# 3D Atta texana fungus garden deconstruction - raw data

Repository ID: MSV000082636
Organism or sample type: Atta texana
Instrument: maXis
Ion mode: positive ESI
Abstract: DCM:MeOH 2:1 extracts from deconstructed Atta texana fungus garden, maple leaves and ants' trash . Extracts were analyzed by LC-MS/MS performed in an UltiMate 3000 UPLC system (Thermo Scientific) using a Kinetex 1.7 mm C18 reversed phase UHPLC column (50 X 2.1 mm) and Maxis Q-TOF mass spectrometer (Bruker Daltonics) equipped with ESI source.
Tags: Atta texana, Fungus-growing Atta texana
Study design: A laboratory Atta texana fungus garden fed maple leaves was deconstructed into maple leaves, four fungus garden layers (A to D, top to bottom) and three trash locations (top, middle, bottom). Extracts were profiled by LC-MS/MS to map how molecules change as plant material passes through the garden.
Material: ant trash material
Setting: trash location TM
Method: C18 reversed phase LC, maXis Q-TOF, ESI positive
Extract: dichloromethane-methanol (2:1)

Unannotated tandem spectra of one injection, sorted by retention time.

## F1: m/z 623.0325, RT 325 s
ms2 = {289.9427: 684, 329.9583: 442, 331.9528: 1343, 351.9607: 999, 353.9560: 649, 373.9654: 461, 393.9700: 2384, 413.9789: 1400, 415.9724: 1610, 455.9858: 1866, 456.9867: 437, 457.9829: 601, 475.9942: 2141, 477.9896: 3718, 478.9851: 408, 540.0067: 9999, 541.0123: 1071, 558.0170: 3026, 623.0324: 8414}

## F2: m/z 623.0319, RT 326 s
ms2 = {287.9478: 579, 289.9432: 643, 290.9275: 415, 309.9510: 410, 331.9522: 1318, 333.9520: 424, 351.9607: 737, 353.9564: 561, 373.9640: 537, 391.9765: 431, 393.9699: 1989, 395.9669: 411, 413.9775: 1130, 415.9730: 1557, 455.9864: 2198, 457.9832: 765, 475.9928: 2374, 477.9895: 4453, 478.9930: 456, 540.0063: 9999, 541.0098: 1103, 558.0166: 3469, 559.0179: 455, 623.0327: 9136}

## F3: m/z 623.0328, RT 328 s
ms2 = {269.9355: 497, 287.9465: 598, 289.9444: 703, 290.9276: 481, 291.9398: 578, 311.9481: 437, 329.9577: 490, 331.9530: 1365, 351.9596: 907, 353.9554: 501, 373.9622: 440, 393.9712: 2382, 395.9664: 415, 413.9767: 1769, 415.9735: 1543, 455.9872: 2092, 457.9853: 676, 475.9919: 2375, 477.9890: 3806, 478.9895: 510, 540.0062: 9999, 541.0090: 1250, 558.0161: 3201, 623.0303: 8412}

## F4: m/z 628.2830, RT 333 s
ms2 = {107.0857: 996, 116.0779: 910, 125.0959: 846, 136.0720: 835, 137.0600: 792, 146.1112: 781, 152.1144: 749, 157.0986: 749, 163.1561: 889, 175.1125: 792, 181.1168: 1145, 193.0870: 781, 201.1341: 771, 227.1801: 878, 231.1787: 1231, 247.1657: 781, 275.1253: 921, 303.1924: 781, 309.0648: 1124, 312.1827: 792, 318.2953: 771, 331.1971: 931, 331.9529: 792, 354.1661: 760, 389.1960: 792, 427.2463: 1081, 435.2060: 846, 449.2148: 771, 481.2265: 910, 494.2346: 867, 550.2667: 749, 567.2621: 4537, 568.2689: 1359, 589.3737: 792, 598.2341: 1145, 628.2850: 9999}

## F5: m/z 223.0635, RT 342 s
ms2 = {95.0505: 3318, 121.0783: 3508, 121.1030: 6210, 131.9760: 2512, 149.0155: 2607, 161.1080: 2749, 163.0982: 3459, 169.0454: 3269, 191.0005: 4929, 199.9925: 2654, 207.0330: 8769, 208.0304: 8627, 209.0100: 9999, 211.0130: 3650, 216.7630: 4170}

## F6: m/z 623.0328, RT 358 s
ms2 = {245.9380: 407, 289.9436: 655, 331.9535: 953, 351.9604: 959, 353.9552: 583, 373.9614: 519, 393.9697: 1955, 395.9659: 524, 413.9767: 1571, 415.9732: 1118, 455.9862: 1916, 457.9834: 835, 475.9956: 1919, 477.9894: 3540, 540.0057: 9999, 541.0090: 919, 558.0172: 3107, 559.0201: 445, 623.0326: 9590}

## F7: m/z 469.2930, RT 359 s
ms2 = {123.1168: 859, 133.0981: 1477, 149.0985: 527, 149.1360: 818, 159.1158: 962, 175.1185: 572, 179.1085: 744, 183.1159: 618, 188.1138: 607, 189.1240: 641, 189.1694: 1025, 191.1806: 544, 198.1308: 572, 199.0804: 567, 199.1130: 669, 201.1743: 595, 203.1034: 710, 203.1398: 676, 211.1535: 1013, 214.1778: 778, 215.1028: 567, 219.1366: 687, 227.1029: 647, 227.1431: 630, 230.1259: 544, 233.1532: 624, 285.1462: 1328, 299.1995: 578, 305.2155: 612, 406.2992: 532, 437.2642: 9999, 438.2741: 3095, 439.2712: 704, 449.3181: 590, 451.2882: 801, 469.2910: 1317}

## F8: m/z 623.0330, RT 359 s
ms2 = {245.9364: 469, 269.9380: 461, 289.9446: 718, 290.9294: 483, 331.9540: 1164, 351.9615: 905, 353.9577: 435, 373.9639: 435, 393.9701: 2398, 413.9784: 1441, 415.9728: 1533, 455.9879: 2166, 457.9818: 627, 475.9942: 2308, 477.9892: 3648, 540.0060: 9999, 541.0076: 986, 558.0162: 3298, 623.0320: 9131}

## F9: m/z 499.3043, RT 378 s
ms2 = {107.0887: 610, 119.0892: 627, 123.1151: 577, 129.0701: 610, 133.1063: 610, 135.1133: 1003, 137.0974: 610, 144.1012: 1020, 145.0975: 568, 166.0522: 752, 167.0754: 493, 170.0519: 518, 178.0524: 635, 183.1201: 543, 201.1586: 836, 203.1151: 677, 205.1599: 493, 215.1474: 610, 216.1062: 594, 219.0681: 786, 219.2082: 510, 225.0809: 510, 235.1650: 719, 236.1499: 9999, 237.1492: 928, 241.1583: 1221, 271.2018: 502, 303.2671: 527, 327.2917: 2148, 328.3072: 778, 339.2441: 769, 353.1310: 552, 371.2117: 585, 385.2313: 627, 407.2933: 535, 451.3292: 535}

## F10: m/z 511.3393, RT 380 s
ms2 = {133.0869: 683, 141.1016: 621, 142.0782: 665, 145.1008: 719, 150.0600: 550, 152.0617: 603, 161.0945: 870, 175.1447: 550, 177.1028: 648, 184.0819: 586, 187.1454: 568, 201.1719: 550, 205.0112: 657, 205.1888: 532, 217.1583: 648, 231.1301: 603, 233.1494: 559, 255.2317: 1268, 257.1921: 568, 259.1631: 2422, 260.1761: 9999, 261.1816: 8847, 262.1884: 1509, 285.1402: 612, 302.2150: 674, 310.3079: 586, 326.2529: 816, 334.2615: 630, 386.3173: 550, 389.2757: 621, 425.8230: 550, 456.3173: 692, 481.3269: 790, 508.3068: 1144, 509.3183: 2342, 511.3382: 9486}

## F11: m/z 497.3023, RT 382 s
ms2 = {103.0395: 1105, 111.1142: 470, 121.1027: 495, 123.1205: 542, 125.0726: 402, 133.0859: 495, 135.1145: 576, 149.1344: 804, 184.0722: 961, 187.1161: 415, 203.1470: 601, 264.0663: 461, 353.3048: 9999, 354.3078: 3842, 355.3036: 673, 371.2254: 588, 478.3016: 470, 495.3054: 474, 495.3458: 1333, 497.3059: 2115}

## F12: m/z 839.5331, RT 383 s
ms2 = {95.0504: 164, 104.1065: 141, 124.0172: 215, 150.0633: 135, 162.0891: 131, 177.1100: 189, 184.0702: 338, 185.1295: 159, 189.0930: 207, 189.1714: 133, 221.1696: 147, 251.1752: 182, 253.2204: 133, 257.1476: 170, 278.1743: 147, 300.1272: 145, 312.1274: 126, 317.1717: 178, 357.2641: 131, 361.2101: 131, 365.2258: 149, 367.1862: 126, 377.2291: 205, 378.2396: 141, 393.2315: 145, 405.1665: 155, 418.0814: 135, 491.3351: 157, 495.3474: 228, 497.2314: 147, 509.3267: 133, 540.3062: 155, 541.3335: 133, 554.2322: 130, 837.1899: 230, 839.5314: 9999}

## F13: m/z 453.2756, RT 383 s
ms2 = {105.0658: 3391, 109.0991: 3423, 119.0825: 2595, 133.0892: 4336, 135.0782: 3423, 137.1327: 3835, 147.1191: 3008, 159.1152: 4277, 161.0997: 2389, 161.1322: 6137, 162.0929: 2478, 163.1135: 3303, 173.1317: 5190, 175.1172: 3686, 184.0713: 4719, 185.1310: 2715, 187.1134: 6606, 189.1253: 3274, 189.1606: 2478, 201.1242: 2536, 203.1053: 2920, 205.2010: 3098, 215.1826: 2654, 217.1248: 5219, 217.1947: 2685, 235.1682: 2330, 245.1882: 4277, 251.1430: 2595, 257.0667: 2330, 273.2208: 2685, 409.3063: 4484, 436.2819: 3008, 437.3387: 3481, 451.2184: 2330, 451.3009: 2507, 453.2749: 9999}

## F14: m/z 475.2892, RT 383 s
ms2 = {97.1040: 2068, 103.0398: 3044, 105.0705: 2212, 108.0933: 1330, 126.0331: 1315, 135.1182: 2724, 138.1367: 1315, 159.1190: 1443, 161.0956: 1666, 163.1437: 2868, 177.1161: 1955, 177.1643: 1794, 187.1465: 1778, 189.1626: 1987, 197.1359: 1794, 199.1443: 2724, 203.1376: 1506, 210.0921: 1297, 213.1612: 1522, 215.1775: 1522, 219.1741: 3220, 227.1804: 1891, 229.1564: 1410, 233.1525: 1859, 235.1743: 2549, 237.0234: 1282, 237.1461: 1474, 237.1788: 1955, 249.1545: 1794, 259.2113: 1810, 279.1436: 1699, 339.2612: 1282, 363.1651: 1618, 398.3143: 1346, 473.3372: 3637, 475.2886: 9999}

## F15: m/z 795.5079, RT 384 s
ms2 = {103.0446: 81, 110.0551: 78, 123.0465: 70, 133.0856: 175, 135.0952: 106, 147.0620: 88, 155.0746: 90, 161.0558: 81, 177.1075: 98, 230.1604: 77, 237.0762: 85, 243.1774: 86, 254.1726: 78, 269.1107: 93, 283.1200: 70, 283.1965: 105, 300.2891: 129, 311.2141: 127, 333.1934: 92, 335.1856: 118, 337.1913: 94, 346.1374: 74, 453.3298: 83, 501.2609: 90, 501.3098: 70, 525.3178: 70, 538.5303: 200, 539.5200: 78, 608.3971: 72, 611.2858: 73, 620.8741: 79, 627.3214: 115, 675.4403: 84, 737.5064: 164, 793.5241: 112, 795.5070: 9999}

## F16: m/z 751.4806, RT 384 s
ms2 = {133.0995: 153, 134.0866: 60, 145.1020: 78, 163.0978: 56, 168.1034: 58, 184.0751: 155, 185.1161: 52, 191.1782: 66, 199.1447: 60, 200.0557: 53, 219.1360: 54, 220.1096: 65, 229.1550: 50, 265.1372: 53, 274.1516: 52, 297.0499: 69, 311.2256: 75, 517.2871: 62, 562.3099: 66, 565.2722: 61, 583.3010: 131, 584.2950: 50, 693.4706: 243, 694.4765: 108, 695.4873: 52, 749.4338: 56, 751.4794: 9999}

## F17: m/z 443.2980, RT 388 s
ms2 = {217.1057: 554, 275.1108: 9999, 276.1151: 807, 385.2978: 483, 443.2976: 8661}

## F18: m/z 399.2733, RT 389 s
ms2 = {107.0841: 409, 113.0579: 310, 121.1020: 637, 131.0876: 319, 133.0950: 327, 135.1217: 349, 137.0942: 340, 147.1216: 314, 157.1080: 288, 160.1205: 374, 161.1315: 538, 175.1110: 374, 176.1154: 293, 177.1281: 529, 177.1632: 336, 185.1319: 288, 197.1311: 413, 199.1467: 370, 201.1243: 388, 201.1658: 456, 203.1471: 560, 208.1109: 327, 215.1452: 306, 222.0696: 293, 231.0827: 2644, 232.0889: 542, 267.9941: 297, 288.1618: 353, 289.1971: 284, 339.2762: 474, 341.2643: 349, 377.0143: 301, 380.2272: 336, 381.2788: 327, 383.2717: 349, 399.2715: 9999}

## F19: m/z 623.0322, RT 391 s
ms2 = {274.9320: 441, 287.9481: 410, 289.9452: 936, 331.9532: 1245, 351.9597: 992, 393.9722: 2063, 413.9765: 1531, 415.9725: 1264, 455.9879: 1744, 457.9818: 686, 475.9946: 2382, 477.9893: 3964, 478.9854: 453, 540.0066: 9999, 541.0061: 1067, 558.0170: 3325, 623.0327: 9366}

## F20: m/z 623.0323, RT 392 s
ms2 = {204.9741: 404, 269.9386: 519, 287.9465: 531, 289.9421: 800, 291.9352: 492, 329.9573: 430, 331.9536: 1410, 333.9478: 568, 351.9595: 1034, 353.9570: 601, 373.9625: 419, 393.9712: 2922, 395.9719: 422, 413.9779: 1471, 415.9717: 1530, 416.9601: 412, 455.9863: 2013, 457.9847: 746, 475.9908: 2564, 477.9885: 3575, 478.9905: 645, 540.0057: 9999, 541.0078: 1016, 558.0152: 3232, 559.0183: 419, 623.0320: 8391}

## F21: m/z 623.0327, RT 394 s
ms2 = {289.9424: 707, 290.9279: 420, 291.9379: 421, 329.9549: 449, 331.9530: 1237, 333.9481: 427, 351.9606: 823, 352.9455: 403, 393.9691: 2181, 395.9647: 479, 413.9756: 1209, 415.9723: 1481, 455.9874: 1752, 457.9848: 706, 475.9926: 2297, 477.9888: 3781, 478.9885: 407, 540.0049: 9999, 541.0098: 1130, 558.0162: 3332, 559.0204: 417, 623.0320: 8703}

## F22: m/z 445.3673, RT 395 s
ms2 = {109.1024: 1959, 121.0996: 2558, 123.1179: 2012, 133.1005: 3589, 145.1015: 1788, 147.1148: 1617, 149.1314: 2193, 159.1181: 2929, 161.0954: 2429, 161.1321: 1847, 171.1192: 2212, 173.0965: 3435, 173.1307: 2199, 175.1123: 4653, 175.1487: 2341, 191.1073: 8896, 192.1094: 1688, 201.1261: 3518, 211.1486: 2458, 213.1299: 2124, 213.1639: 2793, 215.1427: 2329, 227.1420: 1824, 241.1579: 1723, 251.1770: 2387, 259.1699: 2147, 269.1894: 4499, 270.1924: 2376, 273.1857: 4065, 287.2000: 9999, 288.2039: 2734, 315.2301: 3217, 409.3475: 6630, 427.3563: 9057, 428.3591: 3071, 445.3732: 5131}

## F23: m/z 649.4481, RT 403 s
ms2 = {95.0864: 277, 103.0936: 215, 105.0640: 274, 136.1206: 315, 145.0976: 339, 149.1146: 212, 163.0732: 215, 165.1285: 246, 176.1596: 240, 177.1252: 283, 177.1625: 218, 184.0742: 240, 192.1040: 202, 193.1192: 221, 196.1019: 237, 218.1235: 202, 220.1401: 227, 240.1870: 218, 241.1572: 227, 247.0698: 202, 249.1525: 243, 250.1044: 187, 263.1650: 283, 293.1738: 234, 309.1658: 190, 311.3085: 246, 349.1534: 224, 379.1704: 193, 385.2620: 196, 408.2126: 218, 426.3798: 196, 438.2734: 221, 443.3171: 315, 446.1316: 193, 535.2093: 209, 649.4500: 9999}

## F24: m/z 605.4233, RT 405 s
ms2 = {108.0522: 206, 111.0434: 185, 135.0766: 185, 146.0823: 197, 154.0854: 230, 156.0882: 218, 159.1131: 324, 161.0683: 236, 175.0711: 191, 183.1283: 194, 205.2066: 182, 214.1673: 254, 215.1777: 218, 231.1406: 218, 233.1515: 312, 243.1714: 185, 245.1143: 227, 247.2376: 200, 327.1573: 218, 337.1024: 200, 337.2355: 209, 338.2950: 224, 352.2493: 284, 362.2154: 182, 399.1311: 230, 425.3372: 200, 433.2806: 224, 476.3236: 200, 499.3481: 197, 508.5020: 215, 510.4997: 206, 531.2078: 179, 531.2384: 191, 541.2275: 242, 603.4474: 200, 605.4244: 9999}

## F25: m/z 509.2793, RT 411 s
ms2 = {95.0869: 495, 107.0838: 351, 109.1037: 482, 119.0844: 871, 124.0827: 401, 143.0842: 407, 149.0952: 545, 151.1004: 363, 179.0675: 407, 184.0702: 683, 192.1021: 420, 193.0703: 451, 204.1897: 464, 206.0853: 432, 227.1853: 357, 241.9449: 363, 258.1483: 407, 276.1573: 345, 279.1528: 357, 281.1097: 351, 297.1897: 426, 312.2368: 413, 355.3020: 363, 359.1866: 401, 377.3224: 426, 424.1790: 382, 451.3231: 526, 453.2177: 1203, 454.2232: 539, 461.2671: 420, 463.2945: 382, 469.3198: 470, 506.3237: 363, 507.3069: 927, 507.4034: 620, 509.2758: 9999}

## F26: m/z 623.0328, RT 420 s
ms2 = {289.9454: 520, 290.9286: 478, 331.9532: 1051, 351.9609: 745, 353.9568: 420, 393.9703: 1902, 413.9755: 1076, 415.9718: 1260, 455.9857: 1619, 457.9861: 505, 465.2272: 1016, 475.9927: 2072, 477.9896: 3144, 478.9889: 521, 487.2127: 483, 493.2810: 599, 501.2277: 1490, 502.2318: 984, 503.2444: 991, 504.2478: 512, 518.2567: 537, 520.2712: 1190, 530.2524: 2340, 531.2611: 823, 537.2733: 1057, 540.0062: 9561, 541.0106: 1482, 546.2509: 2859, 547.2559: 2165, 548.2594: 882, 558.0184: 2938, 559.0214: 588, 606.2703: 7769, 607.2739: 2575, 608.2665: 532, 623.0319: 9999}

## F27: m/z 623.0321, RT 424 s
ms2 = {269.9379: 537, 274.9298: 429, 287.9453: 596, 289.9443: 649, 311.9474: 402, 331.9520: 1382, 351.9627: 1080, 353.9575: 485, 373.9660: 404, 393.9699: 2100, 395.9683: 562, 413.9771: 1754, 415.9737: 1392, 455.9865: 2118, 457.9829: 472, 475.9936: 2398, 477.9886: 3940, 478.9843: 446, 540.0057: 9999, 541.0076: 1053, 558.0179: 3312, 559.0184: 458, 623.0316: 8556}

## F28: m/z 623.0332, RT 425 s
ms2 = {269.9365: 506, 287.9467: 401, 289.9456: 633, 291.9378: 470, 329.9588: 567, 331.9531: 1473, 333.9501: 425, 351.9616: 854, 353.9565: 551, 373.9657: 559, 393.9702: 2408, 395.9697: 439, 413.9780: 1581, 415.9728: 1613, 455.9888: 2432, 457.9840: 623, 475.9937: 2388, 477.9901: 4611, 478.9891: 481, 540.0062: 9589, 541.0087: 1131, 558.0172: 3676, 559.0182: 427, 623.0314: 9999}

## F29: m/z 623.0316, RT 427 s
ms2 = {287.9480: 476, 289.9432: 941, 290.9275: 565, 291.9390: 400, 311.9468: 400, 329.9621: 413, 331.9543: 1340, 333.9542: 478, 351.9616: 927, 353.9562: 657, 373.9656: 454, 393.9709: 1949, 395.9659: 478, 413.9791: 1549, 415.9730: 1619, 455.9868: 2645, 457.9833: 877, 475.9931: 2190, 477.9891: 3997, 478.9920: 514, 540.0066: 9999, 541.0113: 1235, 558.0172: 3040, 623.0321: 8945}

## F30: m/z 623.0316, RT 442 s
ms2 = {125.9918: 561, 274.9327: 604, 289.9435: 614, 290.9263: 484, 291.9381: 483, 331.9536: 1373, 333.9503: 446, 351.9583: 928, 353.9556: 572, 373.9638: 415, 393.9693: 2349, 395.9628: 431, 411.9806: 538, 413.9767: 1602, 415.9717: 1821, 455.9872: 2768, 457.9839: 736, 475.9937: 2361, 477.9899: 4894, 478.9900: 503, 538.2542: 852, 540.0057: 9999, 541.0082: 1202, 558.0172: 3705, 559.0182: 552, 565.2415: 769, 623.0314: 9913}

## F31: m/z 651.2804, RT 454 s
ms2 = {460.2246: 153, 461.2278: 134, 505.2225: 92, 533.2520: 361, 534.2625: 107, 575.2651: 128, 576.2732: 85, 591.2581: 893, 592.2645: 363, 593.2739: 2025, 594.2777: 725, 595.2830: 195, 635.2829: 104, 651.2801: 9999}

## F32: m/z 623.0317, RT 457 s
ms2 = {125.9915: 438, 204.9735: 449, 247.9330: 403, 248.9796: 405, 287.9486: 424, 289.9407: 639, 329.9593: 400, 331.9545: 690, 351.9613: 885, 393.9701: 2655, 395.9678: 585, 413.9765: 1253, 415.9723: 1513, 455.9876: 2238, 457.9815: 551, 475.9935: 2278, 477.9881: 3739, 478.9829: 422, 540.0063: 9999, 541.0114: 1157, 558.0153: 3442, 623.0321: 9235}

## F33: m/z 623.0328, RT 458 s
ms2 = {245.9369: 514, 287.9476: 616, 289.9427: 774, 290.9251: 650, 291.9368: 609, 309.9558: 423, 329.9561: 507, 331.9535: 1699, 333.9525: 441, 351.9588: 1173, 373.9662: 478, 391.9714: 576, 393.9694: 2466, 413.9765: 1503, 415.9719: 1593, 455.9866: 2434, 457.9818: 646, 475.9907: 2711, 477.9878: 4062, 478.9894: 471, 540.0052: 9999, 541.0079: 1316, 558.0165: 3463, 561.2518: 908, 621.2679: 1344, 623.0296: 8583}

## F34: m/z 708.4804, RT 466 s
ms2 = {95.0860: 695, 109.1035: 1483, 123.1157: 456, 137.0977: 724, 137.1309: 579, 139.1135: 530, 153.1253: 445, 163.1484: 467, 173.1236: 482, 180.1383: 1666, 207.2122: 568, 225.2208: 452, 229.1495: 534, 235.2077: 754, 236.2185: 445, 238.1176: 620, 278.2487: 684, 294.2381: 411, 299.2577: 2223, 300.2602: 415, 300.2986: 500, 334.1420: 415, 352.1564: 919, 453.3530: 2080, 454.3690: 433, 465.3542: 874, 533.4564: 9999, 534.4609: 3283, 535.4678: 747, 549.4474: 1131, 566.5408: 826, 567.4572: 743, 567.4921: 415, 705.4443: 475, 705.4826: 441, 706.4415: 508}

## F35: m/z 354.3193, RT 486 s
ms2 = {99.0666: 954, 104.1072: 596, 113.0785: 1203, 117.0759: 636, 123.1180: 666, 124.0921: 805, 128.0971: 606, 133.0881: 557, 133.1053: 537, 137.1297: 745, 154.0974: 606, 184.0742: 9999, 207.1044: 567, 208.2064: 4482, 212.1623: 656, 307.2484: 557, 310.3459: 616, 312.3301: 696, 329.3044: 576, 338.3521: 805, 352.3245: 567}

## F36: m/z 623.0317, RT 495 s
ms2 = {135.1174: 434, 289.9430: 598, 291.9402: 460, 292.9228: 408, 309.9541: 431, 329.9587: 439, 331.9559: 1085, 333.9485: 510, 349.9616: 432, 351.9586: 1114, 353.9565: 590, 393.9709: 2657, 413.9774: 1416, 415.9726: 1605, 416.9595: 456, 455.9883: 1996, 457.9868: 713, 475.9928: 1996, 477.9895: 3809, 540.0068: 9999, 541.0076: 1091, 558.0167: 3015, 559.0234: 458, 623.0327: 9707}

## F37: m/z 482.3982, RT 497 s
ms2 = {95.0879: 1673, 107.0842: 910, 111.1198: 1171, 114.0937: 806, 121.1030: 847, 123.1186: 1495, 133.1028: 1182, 135.1154: 1454, 138.0526: 1433, 139.0595: 1391, 161.1326: 920, 163.1160: 931, 173.1306: 1276, 175.1453: 962, 177.1622: 857, 189.1610: 1371, 201.1697: 1077, 205.1547: 857, 213.0893: 857, 215.1409: 826, 217.1621: 952, 217.1878: 1088, 237.1147: 879, 257.2223: 1088, 283.2092: 1213, 313.2508: 1276, 414.4159: 826, 421.3477: 4392, 422.3469: 1140, 423.4429: 879, 425.1366: 1726, 435.3316: 1318, 439.3605: 920, 440.3293: 1036, 479.3498: 9999, 480.3520: 9779}

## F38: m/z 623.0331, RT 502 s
ms2 = {125.9915: 521, 269.9347: 510, 287.9472: 473, 289.9438: 924, 291.9399: 485, 329.9607: 507, 331.9540: 1246, 351.9600: 872, 353.9535: 533, 373.9651: 508, 393.9706: 2957, 395.9696: 479, 413.9781: 1308, 415.9744: 1225, 455.9887: 2084, 457.9840: 865, 460.2245: 463, 475.9937: 2883, 477.9909: 3786, 478.9919: 501, 540.0065: 9703, 541.0079: 1012, 558.0165: 3716, 561.2851: 2083, 562.2885: 989, 621.3072: 6309, 623.0317: 9999}

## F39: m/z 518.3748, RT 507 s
ms2 = {249.0691: 1042, 305.1290: 3020, 306.1329: 503, 361.1929: 9999, 362.1970: 2051, 417.2555: 3650, 418.2579: 1057, 473.3193: 1069}

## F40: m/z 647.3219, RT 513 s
ms2 = {135.1187: 1637, 143.1581: 793, 173.1441: 923, 175.0698: 1180, 189.1244: 1091, 191.1779: 952, 207.1378: 784, 215.1817: 1339, 217.1241: 764, 225.1071: 1031, 261.0621: 784, 296.2016: 754, 366.1291: 764, 391.3112: 853, 397.3478: 754, 411.3577: 1071, 459.2257: 893, 459.3450: 1031, 460.2246: 1428, 507.4400: 1061, 519.2189: 754, 532.2446: 1171, 533.2468: 2739, 534.2616: 1687, 551.4338: 793, 553.4172: 833, 587.3105: 2876, 592.2637: 2807, 593.2838: 2281, 594.2928: 1031, 595.2877: 1052, 626.4392: 923, 644.5076: 883, 645.4463: 1369, 645.4891: 3313, 647.3229: 9999}
